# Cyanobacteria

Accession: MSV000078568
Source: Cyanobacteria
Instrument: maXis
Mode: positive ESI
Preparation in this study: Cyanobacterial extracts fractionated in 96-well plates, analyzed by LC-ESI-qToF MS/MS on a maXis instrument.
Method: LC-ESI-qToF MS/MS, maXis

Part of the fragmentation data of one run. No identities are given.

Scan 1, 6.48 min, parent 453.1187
(178.9803,106)
(267.0963,999)
(268.0987,160)
(271.0100,94)
(280.1780,107)
(379.1158,94)
(381.1644,504)
(382.1684,126)
(383.1683,139)
(419.2544,102)

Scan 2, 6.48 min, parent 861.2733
(205.1174,219)
(267.0939,476)
(381.1654,846)
(382.1666,212)
(431.2048,81)
(453.1869,999)
(454.1862,397)
(479.2426,81)
(586.0907,81)
(859.5386,148)

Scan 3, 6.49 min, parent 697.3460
(133.9853,813)
(185.1072,931)
(261.2198,813)
(267.0957,830)
(329.1093,847)
(341.1324,898)
(431.2039,999)
(432.2096,999)
(457.3780,830)
(480.3398,931)

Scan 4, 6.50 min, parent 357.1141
(195.1310,47)
(202.0028,51)
(203.9503,46)
(255.1295,47)
(267.1344,999)
(268.1387,159)
(269.1449,73)
(271.3331,48)
(284.1250,46)
(285.1447,98)

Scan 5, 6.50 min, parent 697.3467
(111.0800,662)
(205.1215,756)
(220.0139,742)
(253.1692,635)
(286.3058,999)
(329.0585,770)
(453.1704,756)
(564.2835,662)
(572.9328,648)
(590.3599,742)

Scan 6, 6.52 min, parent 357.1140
(174.0695,54)
(185.0883,43)
(229.1648,50)
(236.1113,46)
(267.1356,999)
(268.1370,169)
(268.2415,53)
(269.1332,43)
(285.1445,180)
(286.1459,70)

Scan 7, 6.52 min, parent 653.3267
(183.1121,643)
(216.9289,657)
(330.1134,643)
(373.2807,999)
(375.2091,671)
(447.3485,671)
(469.1257,807)
(486.2346,657)
(584.1654,657)
(650.4664,671)

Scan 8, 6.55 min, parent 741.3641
(199.0977,777)
(243.9314,761)
(271.1514,936)
(401.1252,713)
(531.9949,729)
(694.8438,729)
(694.8963,840)
(717.1802,713)
(724.2899,840)
(737.5172,999)

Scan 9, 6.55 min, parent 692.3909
(133.0885,941)
(243.1210,768)
(261.2160,999)
(262.2255,724)
(267.1378,796)
(305.1255,681)
(375.2783,753)
(579.2558,854)
(672.0457,724)
(677.4001,738)

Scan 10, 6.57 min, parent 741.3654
(211.1073,999)
(261.2293,758)
(404.9319,758)
(419.1849,793)
(455.2907,982)
(496.2420,775)
(502.8325,827)
(595.3656,793)
(674.3946,861)
(738.5153,861)

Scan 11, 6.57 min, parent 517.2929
(155.0678,960)
(164.9336,960)
(313.2211,822)
(385.1677,862)
(444.2688,803)
(453.1789,862)
(478.0833,822)
(495.2540,882)
(514.2472,901)
(515.1165,999)

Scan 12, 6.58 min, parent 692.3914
(133.0995,966)
(213.0777,766)
(293.1060,732)
(357.1702,999)
(399.2266,732)
(510.8372,766)
(580.9426,966)
(638.8958,949)
(675.4603,849)
(690.3478,916)
